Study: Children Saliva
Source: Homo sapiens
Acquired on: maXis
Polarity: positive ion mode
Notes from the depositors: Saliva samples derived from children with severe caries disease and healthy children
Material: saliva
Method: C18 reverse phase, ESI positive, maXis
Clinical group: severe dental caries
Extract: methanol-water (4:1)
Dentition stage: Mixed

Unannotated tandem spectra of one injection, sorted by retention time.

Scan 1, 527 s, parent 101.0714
**+++, > 40 %** 101.0694
**+, ≤ 10 %** 101.5536,101.3549

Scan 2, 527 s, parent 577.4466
**+++, > 40 %** 577.4448,575.5542
**++, 10–40 %** 520.3537,475.2938,419.2312,251.0437
**+, ≤ 10 %** 521.3653,364.1777,363.1760,123.1259

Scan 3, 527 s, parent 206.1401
**+++, > 40 %** 206.1362
**+, ≤ 10 %** 178.1068,164.1080

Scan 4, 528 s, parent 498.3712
**+++, > 40 %** 439.3307,271.1462,215.0824,159.0204
**++, 10–40 %** 475.3995,440.3412
**+, ≤ 10 %** 476.4001,256.1050,233.0924,216.0867

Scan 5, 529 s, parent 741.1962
**+++, > 40 %** 503.1067,429.0854,299.0629,281.0515
**++, 10–40 %** 738.7843,504.1089,415.0403,359.0286,355.0720,300.0619

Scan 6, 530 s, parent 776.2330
**+++, > 40 %** 772.6722,371.1029
**++, 10–40 %** 429.0914,373.0964,356.0673,355.0677,297.0823,285.0106,281.0483,223.0653

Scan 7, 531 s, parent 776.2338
**+++, > 40 %** 773.6799,772.6707,371.1064,359.0357,355.0691
**++, 10–40 %** 694.0010,372.1221,282.0539,281.0485,230.9949

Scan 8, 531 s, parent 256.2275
**+++, > 40 %** 256.2258
**++, 10–40 %** 230.1649,221.1313,216.1291,195.1382,142.0952,111.0831,97.0990

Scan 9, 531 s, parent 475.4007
**+++, > 40 %** 473.4034,473.3567,456.4632,415.3919,341.3198,308.1161,307.1159,241.1439,199.0128,121.0111

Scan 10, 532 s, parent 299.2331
**+++, > 40 %** 256.2238
**++, 10–40 %** 280.2190,257.2307,113.0390,88.0372
**+, ≤ 10 %** 299.2316,256.1818,239.1679,131.0424,113.0896

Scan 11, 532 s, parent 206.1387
**+++, > 40 %** 206.1419
**++, 10–40 %** 187.1319,179.1205,170.1154,142.9903

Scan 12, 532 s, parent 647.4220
**+++, > 40 %** 647.4225
**++, 10–40 %** 423.1689
**+, ≤ 10 %** 644.5966,591.3725,536.2970,480.2467,479.2366,449.9079,379.2945,291.0811

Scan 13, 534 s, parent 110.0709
**+++, > 40 %** 110.0728
**++, 10–40 %** 109.0739

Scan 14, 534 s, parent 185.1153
**+++, > 40 %** 143.0756

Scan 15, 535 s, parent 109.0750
**+++, > 40 %** 109.0769
**+, ≤ 10 %** 98.9420

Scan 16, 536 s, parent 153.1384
**+++, > 40 %** 153.1382
**+, ≤ 10 %** 76.9356

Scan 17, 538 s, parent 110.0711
**+++, > 40 %** 110.0693
**++, 10–40 %** 82.9369

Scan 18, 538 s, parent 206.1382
**+++, > 40 %** 206.1404
**++, 10–40 %** 165.1127
**+, ≤ 10 %** 167.1077,164.0920

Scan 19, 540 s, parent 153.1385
**+++, > 40 %** 153.1372
**++, 10–40 %** 126.0697

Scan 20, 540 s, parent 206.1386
**+++, > 40 %** 206.1409
**+, ≤ 10 %** 189.1248,170.1178,165.1184,149.0924,103.0738

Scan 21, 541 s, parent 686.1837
**+++, > 40 %** 686.1783,371.1005,355.0695,299.0637,297.0830,281.0519,225.0400,223.0649
**++, 10–40 %** 266.9966,224.0635

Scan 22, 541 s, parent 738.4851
**+++, > 40 %** 680.4578,679.4526,623.3930
**++, 10–40 %** 567.3286,512.2588,511.2577,493.2471,439.2046,437.1913,383.1425

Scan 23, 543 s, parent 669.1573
**+++, > 40 %** 371.1023,355.0675,299.0586
**++, 10–40 %** 429.0830,373.1023,372.1030,356.0713,297.0829,281.0480,223.0640

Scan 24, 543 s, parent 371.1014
**+++, > 40 %** 371.1023,356.0714,355.0688
**++, 10–40 %** 369.2242,285.0073,283.0322,268.9915,266.9965,250.9664,165.1657

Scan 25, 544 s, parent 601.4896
**+++, > 40 %** 601.4847
**++, 10–40 %** 194.9960,178.9989,164.9866
**+, ≤ 10 %** 267.0944,249.0766,229.0024,197.0132,180.9794,180.0045

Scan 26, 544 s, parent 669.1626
**+++, > 40 %** 371.1055,355.0693,281.0498
**++, 10–40 %** 429.0834,372.1007,357.0689,356.0734,299.0577,297.0754,265.0141

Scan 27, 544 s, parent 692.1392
**+++, > 40 %** 692.1456
**++, 10–40 %** 482.2966,238.9970,238.9721,223.0625,124.0907
**+, ≤ 10 %** 675.4847,458.3064,284.0432,224.9933

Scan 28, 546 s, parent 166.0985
**+++, > 40 %** 149.0199,138.1060,126.0550,124.0876

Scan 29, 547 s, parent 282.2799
**+++, > 40 %** 265.2480,240.2627,213.1193,198.1864,196.9874
**++, 10–40 %** 261.7445,245.2435,190.1053,154.1568,139.1105

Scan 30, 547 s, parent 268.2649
**+++, > 40 %** 268.2662
**++, 10–40 %** 249.2557,175.1426,98.9837,97.1024,83.0854
**+, ≤ 10 %** 213.1286,209.2225,135.1192,125.1015

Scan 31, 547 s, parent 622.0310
**+++, > 40 %** 622.0264
**+, ≤ 10 %** 555.5263,540.0197,291.9440,253.1999,229.9274,228.9361,124.0842,105.0713,95.0892

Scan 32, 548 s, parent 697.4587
**+++, > 40 %** 697.4604,695.4540,680.4504,679.4387,567.3154,437.1873,359.0574,193.1599,165.1144
**++, 10–40 %** 324.0511

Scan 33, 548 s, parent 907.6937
**+++, > 40 %** 602.4880,601.4836,433.2983
**++, 10–40 %** 747.5720,745.5800,603.4867,435.2990,434.3044,307.2105,178.9976

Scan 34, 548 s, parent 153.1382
**+++, > 40 %** 153.1387
**+, ≤ 10 %** 112.0754

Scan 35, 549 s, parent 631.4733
**+++, > 40 %** 101.0703
**++, 10–40 %** 629.5992,265.1956
**+, ≤ 10 %** 631.4725,629.5353,628.7460,531.4045,429.3094,345.2086,291.2026

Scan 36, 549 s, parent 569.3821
**+++, > 40 %** 569.3764
**++, 10–40 %** 567.4826,567.4105,566.5720,500.4894,328.3539,282.2753,195.1432,183.1148,97.1059

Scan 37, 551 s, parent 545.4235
**+++, > 40 %** 543.4410,503.3979,363.2182,305.2132,291.2111,274.2072,120.9940,105.0014,100.1128,87.0538

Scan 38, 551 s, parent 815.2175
**+++, > 40 %** 355.0683,299.0609
**++, 10–40 %** 771.6670,770.6833,429.0897,357.0908,356.0700,285.0077,239.0923,184.0740

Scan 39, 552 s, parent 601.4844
**+++, > 40 %** 601.4870,179.0004
**++, 10–40 %** 583.4286,531.4071,527.3640,471.3030,469.3016,415.2393,229.0005,164.9861

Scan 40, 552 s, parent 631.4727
**+++, > 40 %** 101.0698
**++, 10–40 %** 628.5486,553.8920,371.0952,295.0646,265.1760,221.1501,125.1397,102.0671
**+, ≤ 10 %** 211.9891

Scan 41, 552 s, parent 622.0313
**+++, > 40 %** 622.0336
**+, ≤ 10 %** 619.5233,619.4516,540.0058,457.9987,393.9670,329.9574,287.9501,254.9244,184.9666

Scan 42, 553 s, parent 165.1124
**+++, > 40 %** 165.1151,125.0898,124.0911
**++, 10–40 %** 125.8788

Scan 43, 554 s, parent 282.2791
**+++, > 40 %** 282.2754
**++, 10–40 %** 265.2572,265.1782,241.2709,240.2657,201.1160,181.0459,141.1647,111.0803,107.0871

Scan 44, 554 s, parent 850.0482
**+++, > 40 %** 808.0024
**++, 10–40 %** 850.0460,809.0298,766.5178,675.9790,655.9820,563.9684,371.1009,297.0858,83.0828

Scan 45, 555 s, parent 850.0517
**+++, > 40 %** 808.0002
**++, 10–40 %** 850.0443,809.0201,584.0054,429.0793,371.0975,359.9373,267.0113,240.0035,149.0448

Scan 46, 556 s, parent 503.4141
**+++, > 40 %** 503.4104
**++, 10–40 %** 485.4798,436.9804,271.1906,265.1879,241.2106,183.2082,169.1546,131.0142,99.1339

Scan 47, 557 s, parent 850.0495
**+++, > 40 %** 807.9977
**++, 10–40 %** 850.0615,676.9981,564.0013,446.1161,431.9664
**+, ≤ 10 %** 848.2651,808.9929,675.9769,438.3572

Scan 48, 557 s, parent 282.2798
**+++, > 40 %** 282.2820
**++, 10–40 %** 221.2289,171.1129,142.1264,109.0990
**+, ≤ 10 %** 265.2482

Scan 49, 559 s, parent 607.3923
**+++, > 40 %** 607.3875,439.2051,327.0803
**++, 10–40 %** 605.3757,604.4883,551.3328,495.2674,383.1395,251.0609,193.1941

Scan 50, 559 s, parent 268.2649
**+++, > 40 %** 250.2173,239.1550,209.2254,133.0980,125.1289,111.1174

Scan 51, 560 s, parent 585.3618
**+++, > 40 %** 585.3594
**++, 10–40 %** 345.1546,313.1823
**+, ≤ 10 %** 583.4214,347.1492,346.1534,315.1774,312.1688,265.2560,124.0804

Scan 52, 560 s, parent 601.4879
**+++, > 40 %** 601.4860
**++, 10–40 %** 210.9921,197.0073,194.9953,179.0005,164.9839
**+, ≤ 10 %** 435.2766,249.0796,213.0042,180.9935

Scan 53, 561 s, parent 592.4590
**+++, > 40 %** 310.3128
**++, 10–40 %** 592.4540,327.3413,309.3241
**+, ≤ 10 %** 575.5978,418.1989,289.1915,256.9696,241.9967,237.0915

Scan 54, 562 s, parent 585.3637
**+++, > 40 %** 585.3608
**++, 10–40 %** 345.1520,313.1819
**+, ≤ 10 %** 583.4061,354.1989,346.1595,345.1073,315.1751,314.1759,120.9906

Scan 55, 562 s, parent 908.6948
**+++, > 40 %** 601.4861,433.2957
**++, 10–40 %** 745.5795,603.4832,602.4863,475.4040,435.2995,434.3012,210.9913,178.9998

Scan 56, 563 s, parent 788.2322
**+++, > 40 %** 788.2361
**++, 10–40 %** 786.5911,749.6086,664.5729,534.3881,533.3923,371.0984,299.0623,270.0071,178.9987

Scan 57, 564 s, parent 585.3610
**+++, > 40 %** 530.3829,474.3164,362.1924,306.1283
**++, 10–40 %** 585.3597,532.5083,531.3899,418.2492,250.0652,206.1629

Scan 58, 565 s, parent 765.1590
**+++, > 40 %** 765.1526
**++, 10–40 %** 763.2036,762.5515,762.1995,511.3085,510.3106,372.1086,356.0700,355.0713,178.9991

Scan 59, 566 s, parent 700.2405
**+++, > 40 %** 645.3718,445.1215,373.0952,371.0989,355.0708
**++, 10–40 %** 446.1128,299.7437,297.0823,248.9850,243.1561

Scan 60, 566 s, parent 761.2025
**+++, > 40 %** 678.4775,431.0820,372.0982,371.0956,356.0723,355.0721,281.0505,267.0001,254.9944,239.0020

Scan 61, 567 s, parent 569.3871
**+++, > 40 %** 569.3812
**++, 10–40 %** 566.5462,528.3281,527.1177,511.3541,477.4871,328.3359,312.9907,177.1642,125.0821

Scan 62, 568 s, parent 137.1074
**+++, > 40 %** 137.1084
**++, 10–40 %** 81.0699

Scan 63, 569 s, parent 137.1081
**+++, > 40 %** 135.0543,109.0721,79.0217

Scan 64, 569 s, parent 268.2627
**+++, > 40 %** 268.2590
**++, 10–40 %** 226.2482,209.0764,185.1953,183.1044,95.0826
**+, ≤ 10 %** 207.2092,184.1713,144.0636,113.9194

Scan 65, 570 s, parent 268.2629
**+++, > 40 %** 268.2665,227.2515
**++, 10–40 %** 240.1213,141.0792,111.0433
**+, ≤ 10 %** 226.2505

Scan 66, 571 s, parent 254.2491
**+++, > 40 %** 226.1721,212.2343

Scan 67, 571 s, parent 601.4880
**+++, > 40 %** 601.4920
**++, 10–40 %** 339.2962,306.1027,283.0807,257.0991,231.0033,198.9908,179.9992,179.0052,164.9886

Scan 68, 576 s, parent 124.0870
**+++, > 40 %** 124.0872
**+, ≤ 10 %** 83.0586

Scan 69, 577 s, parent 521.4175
**+++, > 40 %** 521.4148
**+, ≤ 10 %** 353.2306,303.3065,299.0510,238.9655,208.0338,186.1064,161.1291,151.1555,85.1002

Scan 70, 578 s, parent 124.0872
**+++, > 40 %** 124.0869
**+, ≤ 10 %** 105.9554

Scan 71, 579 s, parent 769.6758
**+++, > 40 %** 769.6780
**++, 10–40 %** 194.9952,179.0005,164.9858
**+, ≤ 10 %** 306.0974,228.9991,213.0030,210.9852,200.9878,180.9799

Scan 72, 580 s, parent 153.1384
**+++, > 40 %** 153.1382
**++, 10–40 %** 153.1000,152.0822
**+, ≤ 10 %** 153.1727,152.1147

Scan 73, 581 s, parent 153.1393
**+++, > 40 %** 153.1369
**+, ≤ 10 %** 124.0834,113.1326,112.0862,93.0700

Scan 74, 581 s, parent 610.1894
**+++, > 40 %** 610.1900,356.0703,355.0675
**++, 10–40 %** 415.0286,357.0717,288.0337,286.0155,281.0504,239.0990,225.0397

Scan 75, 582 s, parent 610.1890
**+++, > 40 %** 610.1853,356.0674,355.0661,299.0622
**++, 10–40 %** 608.5075,489.0296,286.9973,285.0129,239.0909,221.0797

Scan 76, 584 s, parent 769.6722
**+++, > 40 %** 769.6750
**++, 10–40 %** 767.8221,214.9849,197.0116,196.9774,194.9980,180.9784,164.9836
**+, ≤ 10 %** 247.0115,231.0043

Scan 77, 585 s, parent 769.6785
**+++, > 40 %** 769.6710
**++, 10–40 %** 449.3025,435.2778,194.9937,179.0037,164.9834
**+, ≤ 10 %** 269.0903,268.3004,167.9836,139.1088

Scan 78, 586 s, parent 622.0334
**+++, > 40 %** 622.0294
**++, 10–40 %** 558.0114,477.9777,333.9640
**+, ≤ 10 %** 603.5292,563.3984,539.9993,292.9330,270.9258,246.9242

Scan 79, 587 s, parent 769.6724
**+++, > 40 %** 769.6639
**++, 10–40 %** 228.9991,213.0037,210.9902,179.0006
**+, ≤ 10 %** 767.5701,766.3771,435.2730,326.0993,233.0244

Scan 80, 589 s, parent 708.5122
**+++, > 40 %** 708.5106,663.4533,607.3868,551.3281,495.2645,439.2003,383.1400
**++, 10–40 %** 664.4551,552.3303,327.0762

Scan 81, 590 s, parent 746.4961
**+++, > 40 %** 664.4575,663.4521,607.3882,495.2650,439.2011,83.0602
**++, 10–40 %** 552.3264,551.3176,496.2657,383.1341

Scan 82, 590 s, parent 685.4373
**+++, > 40 %** 685.4323
**+, ≤ 10 %** 685.5428

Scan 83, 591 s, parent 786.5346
**+++, > 40 %** 663.4498,124.0862
**++, 10–40 %** 664.4535,607.3866,551.3301,495.2635,439.1999,125.0822,123.0890
**+, ≤ 10 %** 786.5375

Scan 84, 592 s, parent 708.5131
**+++, > 40 %** 708.5100,663.4523,607.3885,551.3281,495.2648
**++, 10–40 %** 664.4640,552.3293,496.2653,439.2003,383.1386

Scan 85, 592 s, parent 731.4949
**+++, > 40 %** 687.4364,686.4182,495.2672
**++, 10–40 %** 728.4637,727.4514,688.4468,664.4517,663.4653,439.1966,115.0782

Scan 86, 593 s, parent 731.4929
**+++, > 40 %** 731.4956,687.4422,439.1949
**++, 10–40 %** 688.4553,686.4487,663.4517,607.3705,495.2819,495.2473,307.1060

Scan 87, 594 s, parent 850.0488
**+++, > 40 %** 808.0034
**++, 10–40 %** 850.0607,820.6079,808.9848,808.0651,675.9821,563.9575,317.9459,117.0903,87.0516

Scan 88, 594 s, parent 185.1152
**+++, > 40 %** 185.1132,160.9785,143.9626
**++, 10–40 %** 168.0971,162.9670,83.0859

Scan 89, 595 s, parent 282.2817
**+++, > 40 %** 240.2632
**++, 10–40 %** 280.2792,265.1736,243.0712,241.2401,223.1678,208.1367,166.0398,83.0858

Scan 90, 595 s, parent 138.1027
**+++, > 40 %** 138.1308,138.1053
**++, 10–40 %** 137.1271,137.0728
**+, ≤ 10 %** 137.1029

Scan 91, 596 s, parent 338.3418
**+++, > 40 %** 338.3387
**++, 10–40 %** 321.3147,296.3503,296.2149,128.1018,114.1012,110.1077,109.0993,100.1147
**+, ≤ 10 %** 277.1752

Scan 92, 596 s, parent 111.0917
**+++, > 40 %** 111.0904,111.0680
**++, 10–40 %** 110.0729
**+, ≤ 10 %** 111.4486

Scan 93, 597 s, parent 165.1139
**+++, > 40 %** 165.1109
**++, 10–40 %** 150.0986,147.0894,125.0757,124.0851,120.0794,108.0791
**+, ≤ 10 %** 83.0590

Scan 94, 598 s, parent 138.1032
**+++, > 40 %** 138.1028
**+, ≤ 10 %** 94.0643

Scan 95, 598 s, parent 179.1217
**+++, > 40 %** 177.0789,146.0956,122.0696,121.0739,98.0961,97.0622

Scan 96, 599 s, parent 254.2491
**+++, > 40 %** 254.2468,242.9601,232.0293
**++, 10–40 %** 250.9253,249.9074,232.9223,214.9267,212.2440,167.0377,140.9957

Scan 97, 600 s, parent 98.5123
**+++, > 40 %** 97.0097,88.0042,87.0042
**++, 10–40 %** 96.0096,77.9995
**+, ≤ 10 %** 86.0045,83.9961,78.9967,78.9621

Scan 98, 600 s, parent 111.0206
**+++, > 40 %** 111.0201,100.0128,99.0126,87.0041
**++, 10–40 %** 97.0107,91.0075,90.0070,89.0012,88.0041,77.9993

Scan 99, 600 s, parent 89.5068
**+++, > 40 %** 87.0044
**++, 10–40 %** 88.0042,77.9978
**+, ≤ 10 %** 82.9965
